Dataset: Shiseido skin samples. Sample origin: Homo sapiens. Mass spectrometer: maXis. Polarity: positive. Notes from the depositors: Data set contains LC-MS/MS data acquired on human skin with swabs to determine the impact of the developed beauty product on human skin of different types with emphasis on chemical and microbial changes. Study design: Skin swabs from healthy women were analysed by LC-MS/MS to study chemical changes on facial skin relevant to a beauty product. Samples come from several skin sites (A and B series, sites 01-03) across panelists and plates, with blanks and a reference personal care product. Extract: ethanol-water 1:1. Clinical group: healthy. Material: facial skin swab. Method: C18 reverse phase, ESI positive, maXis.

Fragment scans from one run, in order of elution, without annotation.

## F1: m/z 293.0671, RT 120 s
{"mz_array": [109.077,123.044,124.046,144.059,166.085,167.080,192.030,192.131,206.036,208.063,213.035,230.914,231.055,234.037,236.081,249.040,249.083,249.130,251.162,251.294,264.062,277.062,283.087,291.083],
 "intensity_array": [163,123,118,151,101,78,123,106,76,126,120,141,103,128,113,183,999,106,174,45,116,108,135,251]}

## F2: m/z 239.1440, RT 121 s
{"mz_array": [86.096,123.017,133.086,151.144,161.121,186.056,195.035,223.021],
 "intensity_array": [999,581,935,981,445,872,672,572]}

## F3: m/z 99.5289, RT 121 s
{"mz_array": [99.003,99.066,99.529],
 "intensity_array": [999,376,504]}

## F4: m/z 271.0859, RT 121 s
{"mz_array": [84.081,116.041,133.084,139.084,140.095,142.061,159.105,178.116,180.103,181.101,182.097,183.077,198.928,198.971,199.926,212.055,216.936,229.083,230.088,231.922,233.777,234.951,251.179,252.956,253.086,253.958,254.822,255.050,255.213],
 "intensity_array": [46,47,54,185,32,59,47,45,69,44,38,136,46,48,34,109,75,999,65,36,28,138,66,67,152,46,63,66,57]}

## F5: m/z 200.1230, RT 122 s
{"mz_array": [95.083,112.111,113.108,135.077,139.050,144.101,154.122,154.150,154.178,155.146,174.996,181.089,188.971],
 "intensity_array": [95,303,29,29,34,27,999,75,23,31,25,30,31]}

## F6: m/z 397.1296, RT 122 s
{"mz_array": [136.075,164.028,175.031,198.073,200.127,215.060,218.050,219.030,219.051,220.141,231.053,231.095,234.075,237.059,263.077,279.061,282.095,289.084,296.933,307.101,309.117,309.787,335.913,351.130,352.138,352.804,353.126,381.222],
 "intensity_array": [69,61,113,48,24,45,56,46,74,37,52,62,84,177,191,35,34,35,50,112,49,55,42,999,195,20,60,124]}

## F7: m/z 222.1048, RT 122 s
{"mz_array": [117.082,129.105,138.970,184.965],
 "intensity_array": [990,999,162,567]}

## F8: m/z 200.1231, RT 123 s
{"mz_array": [95.085,96.084,112.111,154.122,155.125,182.115,200.127],
 "intensity_array": [143,22,135,999,103,64,698]}

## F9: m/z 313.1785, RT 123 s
{"mz_array": [86.093,99.117,101.109,116.075,133.085,137.017,207.123,215.064,221.144,222.106,224.912,238.164,271.053,276.940,283.174,291.911,295.048,311.220],
 "intensity_array": [327,601,999,999,716,424,504,451,619,990,584,522,327,636,442,522,442,787]}

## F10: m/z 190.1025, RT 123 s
{"mz_array": [118.026,118.088,126.989,143.994,144.100,145.102,152.948,162.000,172.097,173.100,190.105],
 "intensity_array": [42,182,69,38,999,69,53,73,185,56,472]}

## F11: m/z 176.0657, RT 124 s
{"mz_array": [106.995,112.981,123.039,132.042,132.099,143.102,145.045,153.054,158.971,159.103,176.066],
 "intensity_array": [657,502,468,793,211,188,622,594,999,434,696]}

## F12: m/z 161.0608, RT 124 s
{"mz_array": [97.966,98.975,102.969,117.039,118.035,126.042,135.049,137.010,138.991,139.051,143.069,143.994,144.813,145.015,148.054,155.022,161.064],
 "intensity_array": [12,16,13,63,15,78,25,27,13,390,10,17,9,19,56,14,999]}

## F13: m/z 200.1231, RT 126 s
{"mz_array": [95.085,112.113,154.122,155.125,182.114,200.126],
 "intensity_array": [181,98,999,69,26,644]}

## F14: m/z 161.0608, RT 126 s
{"mz_array": [100.930,104.029,106.943,113.036,117.036,118.978,120.978,125.991,126.043,131.975,139.051,141.956,143.068,144.003,145.014,148.057,149.072,152.059,161.064],
 "intensity_array": [6,19,8,8,14,7,8,8,70,8,178,8,8,17,11,47,11,18,999]}

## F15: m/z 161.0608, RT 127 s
{"mz_array": [84.958,95.022,108.037,113.039,117.037,120.082,125.986,126.041,127.041,130.042,135.051,139.051,141.957,143.972,143.993,144.074,145.014,148.056,152.055,155.006,155.022,161.064],
 "intensity_array": [7,23,13,17,31,8,20,82,13,15,14,294,8,9,23,13,13,105,12,7,10,999]}

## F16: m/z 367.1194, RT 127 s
{"mz_array": [189.042,207.054,231.055,233.067,251.078,252.080,277.095,295.103,321.121,322.126],
 "intensity_array": [49,104,21,108,94,30,221,29,999,114]}

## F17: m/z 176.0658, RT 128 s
{"mz_array": [89.059,132.043,158.001,176.068],
 "intensity_array": [420,404,232,999]}

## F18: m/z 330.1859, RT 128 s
{"mz_array": [130.084,132.101,133.082,185.095,187.146,214.050,223.031,229.077,233.074,233.986,234.047,242.102,252.150,270.167,271.171,276.908,279.915,283.175,284.173,285.177,294.907,295.192,295.915,300.122,308.131,309.054,309.130,310.384,312.922,313.183,314.182,317.114,328.149,328.238,330.188],
 "intensity_array": [87,25,125,78,54,55,71,77,53,75,68,76,32,428,148,132,33,122,68,49,110,42,60,10,87,52,90,31,62,81,59,77,44,116,999]}

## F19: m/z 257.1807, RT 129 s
{"mz_array": [158.119,161.063,186.075,239.146,239.938],
 "intensity_array": [858,920,409,999,637]}

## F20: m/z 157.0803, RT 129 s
{"mz_array": [97.100,142.088,142.985],
 "intensity_array": [980,548,999]}

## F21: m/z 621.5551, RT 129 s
{"mz_array": [139.046,161.057,189.019,229.925,254.923,316.943,327.199,337.244,350.870,352.949,365.122,365.167,371.023,384.798,395.226,415.962,417.182,450.209,452.208,462.839,466.970,467.106,476.022,477.323,479.257,486.850,506.079,507.543,508.955,528.161,539.997,557.565,563.042,600.787,605.948,619.767],
 "intensity_array": [500,643,540,465,999,404,657,657,540,363,527,253,554,267,589,575,589,363,451,445,691,342,540,363,513,451,321,582,753,609,807,417,315,328,356,582]}

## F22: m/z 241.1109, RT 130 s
{"mz_array": [133.089,149.059,149.987,173.073,181.082,182.089,199.139,229.191],
 "intensity_array": [149,99,75,73,999,25,111,103]}

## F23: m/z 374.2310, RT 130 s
{"mz_array": [133.082,145.085,151.094,156.076,168.111,196.168,197.043,199.175,201.050,208.111,210.055,217.099,223.083,233.192,242.147,247.090,251.140,252.024,252.932,269.162,273.848,283.177,284.938,301.090,307.099,329.115,333.100,357.211,358.216,359.218,363.940,372.138],
 "intensity_array": [60,103,34,47,101,92,66,61,68,84,76,82,90,80,43,83,61,56,51,36,69,52,71,53,98,43,45,999,247,49,84,86]}

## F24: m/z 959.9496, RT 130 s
{"mz_array": [213.128,337.239,367.189,397.098,399.153,437.187,445.066,452.936,458.096,569.632,635.213,636.680,657.946,667.189,670.558,755.996,791.889,958.408],
 "intensity_array": [999,223,491,589,161,544,723,98,232,687,535,633,589,740,740,812,366,446]}

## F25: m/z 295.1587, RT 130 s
{"mz_array": [118.084,136.073,137.071,160.005,162.056,177.021,184.054,194.926,202.010,202.109,205.131,217.083,217.153,222.882,224.046,235.049,241.845,257.022,258.029,265.019,274.984,280.174],
 "intensity_array": [235,999,285,275,214,256,156,180,219,204,299,243,209,190,262,209,341,69,209,135,201,172]}

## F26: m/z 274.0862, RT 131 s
{"mz_array": [90.052,110.058,112.112,113.021,114.028,138.055,141.092,146.052,154.101,154.122,155.123,162.070,182.092,184.059,185.041,197.043,199.115,200.034,200.131,206.066,208.929,225.070,230.058,233.080,234.958,250.938,255.025,256.091,257.070,264.099],
 "intensity_array": [211,139,215,133,174,505,76,229,213,222,224,333,198,625,999,168,150,181,135,163,200,57,161,252,155,183,198,74,131,57]}

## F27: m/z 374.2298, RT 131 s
{"mz_array": [89.056,99.042,101.055,101.088,125.131,133.084,145.086,156.077,173.124,176.085,177.110,178.110,189.109,195.127,204.135,207.116,239.143,243.128,251.157,253.154,284.193,295.999,313.191,315.735,316.091,327.185,331.227,334.881,339.203,352.389,352.883,357.211,358.209,359.215,372.240,374.234],
 "intensity_array": [83,34,37,38,38,117,188,33,27,28,41,33,40,49,35,34,54,32,43,31,35,39,35,50,46,47,45,62,33,32,28,999,71,36,32,67]}

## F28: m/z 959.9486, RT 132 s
{"mz_array": [484.235,578.193,642.731,678.391,757.854,773.207,818.695,828.990,834.091,852.666,868.070,887.676,903.683,921.448,930.164,957.980],
 "intensity_array": [481,745,716,754,537,311,716,160,500,603,547,999,424,500,462,565]}

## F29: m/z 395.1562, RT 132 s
{"mz_array": [157.058,161.032,195.108,200.153,207.052,214.059,214.128,229.015,237.047,259.086,264.083,286.149,290.187,290.974,291.865,347.010,351.128,352.188,377.219,378.869,393.183],
 "intensity_array": [341,741,766,733,658,408,558,666,408,408,441,891,608,766,699,291,741,275,491,633,999]}

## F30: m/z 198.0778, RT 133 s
{"mz_array": [137.100,145.017,151.037,154.056,163.030,167.062,174.970,175.020,176.066,176.105,178.976,182.112,188.146,189.037,193.033],
 "intensity_array": [232,269,247,681,250,999,147,205,953,241,272,150,101,315,250]}

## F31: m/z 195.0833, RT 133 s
{"mz_array": [89.058,133.084,158.969,175.973,176.977,195.084],
 "intensity_array": [159,366,175,68,610,999]}

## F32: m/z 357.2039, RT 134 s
{"mz_array": [116.072,133.088,145.081,151.090,163.103,174.972,179.217,189.111,196.125,207.120,253.098,254.138,265.000,274.088,295.172,296.113,298.205,311.190,331.168,339.210,341.125,342.100,355.096],
 "intensity_array": [419,999,623,447,443,243,209,466,381,876,433,390,395,176,352,195,328,252,233,176,319,86,362]}

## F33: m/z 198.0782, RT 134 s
{"mz_array": [123.036,137.111,138.951,140.034,140.106,141.053,145.051,149.008,151.037,154.066,154.123,161.066,174.974,175.025,176.008,176.065],
 "intensity_array": [266,164,167,250,250,463,336,350,236,61,203,355,999,314,144,635]}

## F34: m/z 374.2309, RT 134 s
{"mz_array": [89.060,101.064,133.085,145.080,151.097,177.115,189.108,195.120,196.122,199.142,207.133,208.073,233.060,233.132,251.150,252.150,258.118,264.844,269.153,278.153,292.009,312.060,313.210,316.191,325.006,335.137,341.826,349.954,355.975,357.211,358.216,358.915,359.184,359.229,372.221,374.234],
 "intensity_array": [92,52,236,28,71,51,50,55,54,41,52,34,29,32,54,26,31,44,25,41,22,36,37,39,38,41,66,28,41,999,157,25,38,39,95,91]}

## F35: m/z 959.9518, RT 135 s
{"mz_array": [410.845,493.278,529.011,644.158,692.470,697.957,766.405,766.822,767.860,767.946,768.353,770.713,786.886,791.031,842.731,866.229,879.965,888.679,914.088,940.985,953.106,957.974],
 "intensity_array": [684,534,657,868,447,999,491,473,167,544,202,947,929,649,403,544,491,561,482,605,640,465]}

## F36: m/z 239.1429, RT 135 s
{"mz_array": [134.096,163.059,195.040,203.132,223.113],
 "intensity_array": [603,615,646,603,999]}

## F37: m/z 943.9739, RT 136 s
{"mz_array": [201.118,248.917,379.856,400.841,402.120,472.170,511.753,596.272,618.177,619.920,640.767,641.219,658.481,665.629,673.171,758.010,771.685,777.786,792.009,796.795,865.835,866.100,922.511,923.962,943.987],
 "intensity_array": [11,34,49,33,34,31,20,47,49,24,10,20,11,51,58,16,21,32,27,27,17,32,12,39,999]}

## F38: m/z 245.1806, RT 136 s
{"mz_array": [86.097,86.120,129.066,132.104,133.103,186.060,187.102,198.133,211.878,226.063],
 "intensity_array": [999,206,28,712,84,56,290,447,43,275]}

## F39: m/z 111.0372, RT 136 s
{"mz_array": [79.019,87.005,88.021],
 "intensity_array": [956,999,768]}

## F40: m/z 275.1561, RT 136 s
{"mz_array": [138.056,144.067,154.055,198.933,203.043,203.910,214.927,216.939,217.016,231.902,235.957,240.123,250.933,256.900,257.963,266.941],
 "intensity_array": [656,999,967,280,607,815,767,344,799,472,472,519,488,648,256,400]}
